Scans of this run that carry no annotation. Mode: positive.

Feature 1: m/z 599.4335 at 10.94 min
mz,intensity
104.106,84
146.980,49
317.177,26
318.713,23
319.130,26
319.192,799
320.196,134
321.199,32
337.204,999
338.209,236
339.207,34
341.198,25
355.215,114
356.217,32
397.365,45
541.316,43
543.341,243
544.345,62

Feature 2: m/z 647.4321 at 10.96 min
mz,intensity
121.100,20
165.093,19
321.222,19
327.216,64
328.209,23
337.195,27
343.194,368
344.196,106
351.217,22
361.205,96
362.208,61
367.192,999
368.195,266
369.200,62
370.198,22
385.207,81
629.444,24
645.414,27

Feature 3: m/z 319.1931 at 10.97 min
mz,intensity
105.001,96
107.089,142
110.972,192
119.015,151
119.086,242
121.101,138
123.118,100
124.994,89
133.098,126
136.051,113
151.078,90
165.072,96
168.041,89
184.102,87
205.051,89
227.120,112
304.221,118
319.191,999

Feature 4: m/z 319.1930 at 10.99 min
mz,intensity
110.976,103
121.067,82
137.030,99
139.088,81
142.999,100
149.130,85
168.041,76
172.043,77
172.990,77
178.118,110
189.047,82
217.195,76
221.088,85
257.111,77
274.197,77
281.191,86
286.785,90
319.191,999

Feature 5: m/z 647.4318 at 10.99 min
mz,intensity
167.069,18
237.073,22
305.251,19
327.217,47
328.219,20
343.193,281
344.198,79
345.209,25
349.200,25
351.217,24
361.199,80
362.208,31
367.194,999
368.196,252
369.196,74
385.198,49
629.447,42
644.012,19

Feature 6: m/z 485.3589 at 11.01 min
mz,intensity
105.072,62
120.086,69
121.104,61
133.098,58
175.069,64
187.149,55
188.035,53
282.926,68
297.157,61
319.199,123
321.279,66
337.207,132
338.216,75
343.191,129
368.181,90
426.091,55
483.370,103
485.359,999

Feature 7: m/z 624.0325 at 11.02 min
mz,intensity
331.953,18
343.193,78
344.198,15
351.959,11
361.203,19
393.969,29
413.975,22
415.971,26
455.987,29
475.993,30
477.989,48
540.004,118
541.010,22
558.014,40
622.029,999
624.028,23

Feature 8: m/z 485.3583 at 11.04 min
mz,intensity
105.031,23
113.003,24
137.076,26
142.056,28
219.062,26
230.033,24
251.282,25
263.120,23
313.290,31
321.193,26
344.201,24
361.218,25
363.764,25
367.195,52
369.205,30
482.358,30
483.376,55
485.359,999

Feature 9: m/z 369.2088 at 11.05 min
mz,intensity
99.984,88
104.963,145
110.975,205
123.013,114
163.089,94
193.052,122
203.169,102
220.085,98
239.100,149
251.072,94
251.097,113
277.115,89
309.213,92
322.220,89
323.183,161
338.200,113
367.190,245
369.207,999

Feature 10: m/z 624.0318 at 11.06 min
mz,intensity
331.951,21
343.195,60
344.198,12
393.971,27
395.964,11
413.978,24
415.972,24
455.984,24
457.984,10
475.993,38
477.988,55
540.006,149
541.010,17
558.015,53
622.029,999
624.034,26

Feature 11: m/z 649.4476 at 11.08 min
mz,intensity
98.985,20
129.106,22
201.081,21
233.037,25
322.722,23
327.220,30
337.200,30
343.193,122
344.198,64
356.215,22
367.194,426
368.199,97
369.208,999
370.213,309
373.225,25
387.222,76
436.124,21
629.447,28

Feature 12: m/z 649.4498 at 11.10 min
mz,intensity
243.205,32
327.218,41
343.196,139
344.197,78
349.221,35
361.202,51
367.194,377
368.195,94
369.162,31
369.210,999
370.211,282
371.207,50
381.244,46
387.219,67
388.224,39
647.339,28
647.433,38
647.483,38

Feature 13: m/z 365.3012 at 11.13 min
mz,intensity
97.980,143
107.084,112
119.014,127
121.032,105
127.986,122
145.082,100
153.004,136
173.128,107
179.047,165
193.121,96
250.090,103
319.191,999
320.191,359
337.205,806
338.203,300
339.208,122
342.199,92
355.213,187

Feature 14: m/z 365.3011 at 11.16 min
mz,intensity
142.978,119
151.992,113
153.098,113
163.079,124
167.037,119
173.089,113
193.090,166
199.003,162
221.064,106
235.111,108
246.109,109
315.912,116
319.191,999
320.192,111
324.189,113
337.202,888
338.204,278
343.200,116

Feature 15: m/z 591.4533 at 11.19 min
mz,intensity
277.093,171
293.204,488
295.193,504
296.199,194
311.186,235
313.205,629
314.209,152
321.236,192
331.213,788
332.143,162
332.223,159
334.147,167
335.163,152
337.205,216
343.192,143
369.208,188
461.286,140
591.458,999

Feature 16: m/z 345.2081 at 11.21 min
mz,intensity
131.086,78
137.090,72
145.104,71
154.971,77
163.074,66
163.112,71
173.128,83
180.140,69
197.085,66
199.062,67
207.068,83
233.125,65
235.158,65
288.159,70
315.887,73
331.206,97
343.188,127
345.208,999

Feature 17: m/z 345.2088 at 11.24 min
mz,intensity
98.979,82
148.002,96
155.037,105
158.025,100
179.108,84
185.048,97
193.118,119
195.066,92
213.078,103
239.089,101
253.118,154
265.111,109
271.117,104
295.194,119
310.032,93
317.195,132
321.229,104
345.210,999

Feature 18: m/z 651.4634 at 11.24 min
mz,intensity
310.160,32
311.156,56
313.169,35
325.205,40
331.181,33
331.222,64
343.190,217
344.200,39
345.209,999
346.212,282
347.212,35
349.210,51
351.225,65
361.205,56
363.220,405
364.223,107
369.208,65
373.212,41

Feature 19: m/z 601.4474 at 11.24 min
mz,intensity
104.106,41
211.077,25
302.226,34
325.213,32
329.245,27
337.207,39
339.228,33
343.191,176
344.197,27
345.208,999
346.213,258
347.211,34
349.206,27
349.237,27
361.208,79
363.220,339
364.223,73
543.340,97

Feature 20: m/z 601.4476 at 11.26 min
mz,intensity
104.108,33
123.114,39
192.082,31
301.210,45
319.190,41
337.206,168
343.191,258
344.196,39
345.209,999
346.216,226
347.208,68
348.212,34
355.207,40
361.209,105
363.218,360
364.223,96
534.287,34
543.337,34

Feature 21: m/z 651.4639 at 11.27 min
mz,intensity
156.020,58
184.015,64
311.153,74
329.236,55
331.213,55
343.195,398
344.199,104
345.208,999
346.212,274
347.212,60
349.203,111
361.203,108
363.220,448
364.220,62
369.207,164
372.208,64
373.204,97
467.794,72

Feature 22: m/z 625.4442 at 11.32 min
mz,intensity
289.943,22
343.194,24
345.209,118
346.212,22
351.964,22
367.192,90
369.208,92
393.972,55
415.971,26
455.983,34
475.992,55
476.994,33
477.986,70
540.004,148
541.005,46
558.016,46
622.027,999
623.031,457

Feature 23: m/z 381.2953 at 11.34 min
mz,intensity
163.150,133
168.046,126
263.113,127
295.195,641
296.198,207
296.855,118
313.155,118
313.205,522
314.207,161
331.214,999
332.218,181
333.218,127
337.202,207
343.199,163
345.204,282
346.205,135
360.245,356
361.251,146

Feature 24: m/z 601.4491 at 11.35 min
mz,intensity
161.130,94
303.008,95
310.726,87
319.194,323
320.193,117
337.203,414
337.273,86
338.204,94
343.195,847
344.197,123
345.209,999
346.211,271
347.217,172
361.208,187
362.202,95
363.221,341
375.249,92
491.524,86

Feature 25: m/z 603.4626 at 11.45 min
mz,intensity
309.119,24
319.193,166
320.199,61
321.208,458
321.335,30
322.211,158
323.207,31
325.209,42
337.203,211
338.205,57
339.218,999
340.221,159
341.219,29
355.220,27
357.230,275
358.237,50
543.343,39
600.433,27

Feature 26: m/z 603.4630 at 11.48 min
mz,intensity
309.121,26
319.192,52
320.192,24
321.208,673
322.212,95
323.212,33
325.210,34
337.202,72
338.208,30
339.219,999
340.224,208
341.224,36
356.223,21
357.229,236
358.233,62
359.222,18
543.336,20
601.431,16

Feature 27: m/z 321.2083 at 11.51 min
mz,intensity
107.089,253
109.102,341
111.076,280
111.976,216
121.103,341
135.120,517
151.144,213
165.172,226
173.957,216
191.182,354
195.167,209
209.098,213
236.113,216
247.241,344
265.256,230
269.135,213
319.198,446
321.212,999

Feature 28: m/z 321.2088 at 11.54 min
mz,intensity
107.084,264
109.103,170
111.077,112
121.102,103
123.096,128
125.094,152
135.114,145
139.106,111
142.997,118
149.132,109
153.126,116
167.141,153
191.179,116
241.105,130
265.264,105
319.198,296
319.295,105
321.207,999

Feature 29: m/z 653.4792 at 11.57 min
mz,intensity
325.212,22
341.721,21
345.212,28
349.210,27
363.260,23
369.209,121
370.209,46
371.224,999
372.227,297
372.342,23
373.230,63
375.233,23
377.256,26
389.235,143
390.235,53
391.231,43
392.230,31
633.479,21

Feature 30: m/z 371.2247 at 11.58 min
mz,intensity
100.991,134
110.972,210
121.102,132
148.051,107
183.029,107
191.016,130
193.054,114
208.040,132
211.057,110
221.078,170
225.080,110
227.105,110
233.131,108
282.140,107
287.939,108
318.986,110
323.194,119
371.225,999

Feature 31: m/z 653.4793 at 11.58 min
mz,intensity
262.000,20
329.229,31
330.221,23
334.268,21
355.244,36
357.208,19
369.211,137
370.203,42
371.224,999
372.227,229
373.200,21
373.233,59
375.215,26
389.235,262
390.238,62
411.228,19
583.309,19
629.236,19

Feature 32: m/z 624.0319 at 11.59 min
mz,intensity
331.954,16
393.969,31
413.979,15
415.970,18
455.985,19
475.989,22
477.988,57
540.005,116
541.010,18
558.016,40
622.028,999
624.033,26

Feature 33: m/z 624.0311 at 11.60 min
mz,intensity
289.941,12
331.954,18
351.959,15
393.971,27
413.978,13
415.971,28
455.989,21
475.994,29
477.987,51
540.005,137
541.007,17
558.014,43
622.029,999
624.031,31

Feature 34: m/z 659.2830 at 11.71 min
mz,intensity
149.062,65
152.078,65
236.951,65
296.245,74
334.154,158
336.180,104
337.178,122
365.241,65
366.228,90
366.285,80
372.743,70
377.231,76
379.203,65
478.329,81
533.618,66
567.024,67
585.917,81
659.284,999

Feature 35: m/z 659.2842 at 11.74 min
mz,intensity
237.080,80
251.146,79
252.082,119
262.142,74
321.213,74
334.166,78
338.196,125
347.228,100
351.228,131
353.244,90
359.658,90
364.042,78
365.252,77
375.114,75
377.242,200
464.403,88
643.449,80
659.287,999

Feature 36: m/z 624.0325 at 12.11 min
mz,intensity
289.941,11
331.953,16
351.959,14
393.970,39
395.965,12
413.974,24
415.973,18
455.987,28
475.992,33
477.987,57
540.006,140
541.008,18
558.015,47
622.029,999
624.033,32

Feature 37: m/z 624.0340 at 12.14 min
mz,intensity
125.990,10
331.952,21
333.952,10
351.961,13
353.954,15
373.962,12
393.970,40
413.976,31
415.973,27
455.985,32
457.982,10
475.994,28
477.988,56
540.006,140
541.007,26
558.016,51
622.029,999
624.033,25

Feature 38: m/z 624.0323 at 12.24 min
mz,intensity
269.938,14
274.933,11
287.948,12
289.941,14
311.947,11
351.960,18
353.953,10
393.971,39
413.976,36
415.973,20
455.986,27
475.992,37
477.989,49
540.005,133
541.006,34
558.013,52
622.029,999
624.032,24

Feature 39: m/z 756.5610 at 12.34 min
mz,intensity
125.001,46
146.982,26
183.818,30
184.072,999
199.006,26
263.226,27
288.139,27
314.230,26
326.732,28
337.267,27
338.909,25
393.355,29
425.324,26
426.309,25
573.483,35
613.539,29
754.559,28
756.555,551

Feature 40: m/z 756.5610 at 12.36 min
mz,intensity
125.000,46
163.018,30
183.824,32
184.073,999
184.889,32
185.078,30
295.072,30
337.268,32
338.268,48
339.275,31
363.282,58
390.320,30
502.331,37
609.249,36
615.550,34
622.014,31
666.830,33
756.559,772

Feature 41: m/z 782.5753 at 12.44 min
mz,intensity
146.980,91
184.073,999
185.076,54
186.100,53
287.244,36
295.324,34
361.272,117
366.217,34
446.329,47
577.520,36
599.506,39
601.522,34
642.581,133
652.324,34
720.318,34
721.477,44
724.491,40
778.583,34

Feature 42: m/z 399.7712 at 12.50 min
mz,intensity
105.979,181
115.965,274
117.958,361
125.001,230
131.975,382
180.996,175
184.073,999
185.076,269
220.204,175
243.945,168
293.159,173
300.170,170
307.179,240
309.961,206
332.941,165
346.969,173
368.804,163
393.970,256

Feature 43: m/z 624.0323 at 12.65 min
mz,intensity
289.941,15
331.953,11
351.960,11
373.964,16
393.969,35
413.976,16
415.972,18
455.984,38
475.994,31
477.988,55
540.006,137
541.003,23
558.016,46
622.029,999
624.032,28

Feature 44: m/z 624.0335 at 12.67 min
mz,intensity
269.934,12
331.952,13
351.963,21
393.971,34
395.966,12
413.976,15
415.973,29
455.985,30
457.983,10
475.996,44
477.988,47
478.997,12
540.006,139
541.008,22
558.016,63
622.028,999
624.033,24

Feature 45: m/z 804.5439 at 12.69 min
mz,intensity
146.979,126
164.008,87
176.074,90
184.073,999
185.077,131
257.005,90
283.994,146
308.121,86
322.168,85
385.264,86
520.499,92
521.257,133
622.013,88
661.634,98
691.617,92
759.953,94
804.535,96
804.555,86

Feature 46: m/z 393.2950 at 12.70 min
mz,intensity
62.946,127
118.995,85
131.005,90
138.985,88
149.027,178
169.049,85
180.953,141
184.076,157
248.151,87
264.270,92
281.166,132
282.170,98
283.174,93
297.222,88
313.197,90
362.251,93
372.259,106
393.294,999

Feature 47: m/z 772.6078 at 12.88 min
mz,intensity
127.038,50
139.144,49
147.988,54
184.073,999
185.079,77
204.087,58
264.266,173
314.890,49
337.185,49
343.309,67
362.172,58
362.270,49
366.133,49
386.943,49
422.053,49
629.550,110
711.512,63
770.613,57

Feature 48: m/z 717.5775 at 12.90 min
mz,intensity
184.073,999
185.079,115
252.266,140
264.267,476
265.270,122
266.289,63
272.258,103
275.147,58
284.288,74
302.308,53
506.495,61
518.491,188
520.500,56
521.501,73
537.500,65
538.522,122
539.529,80
557.528,71

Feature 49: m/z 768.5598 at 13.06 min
mz,intensity
124.934,53
146.980,67
164.002,79
184.072,999
185.076,78
186.079,73
197.127,53
200.954,53
261.216,53
341.300,202
431.775,64
482.304,57
625.494,96
629.563,60
630.561,51
709.498,67
728.471,68
768.570,103

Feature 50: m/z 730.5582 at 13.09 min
mz,intensity
97.097,51
109.101,70
124.998,67
146.981,58
162.901,49
184.072,999
264.273,49
308.293,55
337.267,61
339.288,236
392.293,72
415.205,47
586.128,48
591.556,126
592.570,83
687.681,62
728.479,64
728.528,68

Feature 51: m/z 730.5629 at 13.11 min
mz,intensity
124.996,61
146.979,168
163.015,64
183.217,62
184.073,999
265.257,61
339.286,468
340.296,112
364.258,67
392.293,100
436.877,64
485.967,75
523.467,74
545.453,63
591.571,136
669.444,73
670.456,75
728.498,116

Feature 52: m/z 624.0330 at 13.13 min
mz,intensity
331.955,15
333.949,10
351.956,11
393.969,26
395.972,11
413.976,20
415.974,18
455.987,21
475.993,25
477.989,52
540.006,122
541.009,22
558.016,45
622.029,999
624.032,20

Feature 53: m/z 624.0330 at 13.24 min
mz,intensity
331.950,22
333.948,10
393.969,45
413.977,13
415.971,28
455.986,31
457.984,15
475.994,21
477.988,55
540.005,105
541.008,18
558.013,33
559.017,10
622.030,999
624.028,26

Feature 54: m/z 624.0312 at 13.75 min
mz,intensity
289.941,14
331.952,22
373.964,13
393.967,20
395.964,10
413.978,20
415.974,20
455.987,25
475.993,33
477.987,58
540.006,107
541.010,24
558.015,42
622.029,999
624.034,27

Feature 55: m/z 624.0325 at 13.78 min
mz,intensity
269.933,14
290.926,11
329.959,12
331.952,15
351.959,16
353.949,14
393.971,32
395.959,12
413.976,23
415.971,19
455.987,25
475.993,32
477.989,35
540.005,112
541.003,19
558.014,47
622.029,999
624.034,27

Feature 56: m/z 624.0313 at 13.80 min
mz,intensity
289.942,14
331.952,12
333.944,11
351.959,14
393.972,37
413.978,25
415.973,30
455.986,28
457.982,13
475.995,23
477.989,48
540.005,136
541.006,17
558.015,40
622.029,999
624.032,29

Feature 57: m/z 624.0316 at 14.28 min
mz,intensity
269.936,18
287.947,10
331.954,25
351.961,13
393.971,39
413.977,21
415.975,17
455.986,46
457.993,11
475.991,42
477.990,58
478.989,14
540.003,127
541.010,18
558.018,49
559.019,13
622.028,999
624.034,26

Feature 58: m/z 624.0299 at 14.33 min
mz,intensity
125.989,13
269.935,16
289.942,15
290.924,18
331.953,13
351.958,18
373.965,12
393.971,40
413.977,22
415.973,23
455.986,31
475.993,31
477.988,55
540.007,161
541.007,20
558.020,57
622.029,999
624.031,31

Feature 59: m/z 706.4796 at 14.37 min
mz,intensity
151.142,138
162.008,159
186.130,154
190.905,176
258.891,142
350.221,142
371.246,138
445.295,133
447.286,133
512.837,133
593.384,154
627.421,142
639.921,152
670.412,133
685.512,140
701.460,164
702.942,138
706.485,999

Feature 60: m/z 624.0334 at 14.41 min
mz,intensity
289.946,11
329.953,16
331.955,12
349.963,13
373.961,11
393.968,32
411.982,12
413.978,23
415.971,15
455.991,17
457.979,11
475.993,39
477.987,64
540.005,165
541.004,23
558.018,43
622.030,999
624.036,26

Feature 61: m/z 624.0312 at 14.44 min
mz,intensity
269.938,12
331.947,22
332.937,10
351.958,12
354.939,11
393.969,36
413.975,16
415.974,20
455.984,23
475.993,24
477.990,55
478.988,11
540.007,139
541.006,17
558.016,53
559.026,12
622.029,999
624.033,36

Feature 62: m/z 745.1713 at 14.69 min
mz,intensity
224.161,180
266.241,177
276.099,189
323.699,233
342.215,180
343.932,214
398.249,214
425.008,177
438.818,233
539.824,183
545.857,189
554.360,198
554.878,180
610.946,180
612.900,192
684.966,192
691.361,217
745.178,999

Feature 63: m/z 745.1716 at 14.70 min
mz,intensity
184.067,107
226.962,154
268.825,130
272.969,130
306.896,130
366.225,121
380.259,132
467.333,166
467.820,113
595.908,121
670.464,111
698.480,107
700.180,125
739.952,121
741.848,121
742.483,115
742.775,134
745.172,999

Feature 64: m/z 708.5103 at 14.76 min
mz,intensity
439.207,202
467.819,60
495.263,999
496.268,170
497.276,119
551.328,930
552.330,436
553.334,77
606.281,73
607.388,893
607.480,98
608.393,460
609.396,87
610.380,91
614.409,80
663.448,740
664.455,495
665.464,76

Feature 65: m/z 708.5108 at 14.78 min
mz,intensity
327.078,129
363.176,96
388.260,106
439.203,372
495.267,966
496.268,273
535.437,114
551.324,846
552.334,304
607.390,999
608.388,443
609.403,138
621.028,104
663.453,984
664.452,447
665.458,149
706.476,147
706.869,122

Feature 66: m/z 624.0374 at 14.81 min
mz,intensity
204.969,18
269.936,27
289.947,22
331.955,17
351.965,19
393.967,25
413.978,27
415.975,26
416.947,15
455.983,39
457.978,30
475.996,37
477.991,66
540.006,136
540.998,15
558.017,44
622.029,999
624.034,45

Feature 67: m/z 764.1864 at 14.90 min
mz,intensity
184.074,135
193.066,139
195.796,154
243.028,141
304.218,154
352.922,124
361.873,169
393.860,128
438.287,143
466.288,120
611.940,128
649.416,132
727.977,137
744.664,124
747.502,162
754.959,143
762.005,147
764.190,999

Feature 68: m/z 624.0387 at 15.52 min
mz,intensity
226.958,49
226.986,28
291.933,35
299.158,27
310.945,36
371.974,36
413.981,32
415.973,93
416.964,40
455.998,51
476.002,55
477.980,101
540.008,167
558.014,65
559.018,32
621.108,29
622.030,999
622.142,31

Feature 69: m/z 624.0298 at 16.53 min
mz,intensity
289.943,12
290.927,10
331.954,19
351.960,14
393.969,39
413.975,22
415.971,19
455.988,26
475.991,30
477.988,49
540.005,139
541.007,19
558.016,48
622.028,999
624.028,25

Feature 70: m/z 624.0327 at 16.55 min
mz,intensity
289.943,17
331.953,21
351.959,19
373.963,11
393.970,38
413.975,36
415.970,26
455.984,26
457.983,16
475.993,41
477.989,64
478.985,11
540.004,144
541.005,21
558.016,56
622.028,999
624.032,26

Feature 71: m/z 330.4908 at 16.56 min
mz,intensity
116.873,139
157.898,147
172.862,523
182.959,147
189.879,182
190.872,999
191.868,154
200.868,264
201.865,229
202.874,143
208.884,288
218.868,222
222.895,191
226.891,211
228.902,254
246.862,220
247.856,164
282.881,213

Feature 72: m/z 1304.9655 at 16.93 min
mz,intensity
603.049,126
622.020,178
665.934,113
681.958,145
683.945,303
701.957,999
702.954,241
703.955,456
711.947,245
712.939,99
713.939,127
883.598,127
912.084,108
958.737,112
1056.935,100
1125.229,99
1278.528,121
1304.967,137

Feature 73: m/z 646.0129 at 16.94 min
mz,intensity
114.090,135
215.898,126
336.823,138
338.018,180
371.859,133
386.899,126
412.767,149
438.883,138
455.396,152
464.119,126
471.272,145
482.445,126
524.931,147
528.892,156
548.439,138
603.132,145
622.037,189
644.010,999

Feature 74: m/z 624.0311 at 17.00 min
mz,intensity
331.953,15
351.957,12
393.969,28
413.974,19
415.971,17
455.985,28
475.992,24
477.987,43
540.004,104
541.006,16
558.015,40
622.028,999
624.031,23

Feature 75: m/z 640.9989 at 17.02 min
mz,intensity
244.921,377
334.813,377
349.006,365
364.007,371
398.915,371
399.253,341
405.777,341
423.269,383
432.916,359
447.358,383
475.489,395
517.994,550
540.845,365
543.519,407
562.021,371
593.716,395
602.017,999
603.018,401

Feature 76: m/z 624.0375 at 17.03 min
mz,intensity
331.957,16
351.963,13
393.974,34
413.981,20
415.974,18
455.992,23
475.996,28
477.993,52
540.011,105
541.013,20
558.020,44
622.035,999
624.038,22

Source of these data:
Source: Mus musculus
Acquired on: maXis
Preparation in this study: Aqueous and organic extraction fractions; LC-MS on a Bruker maXis QTOF.
Extract: aqueous
Project: Mouse dataset
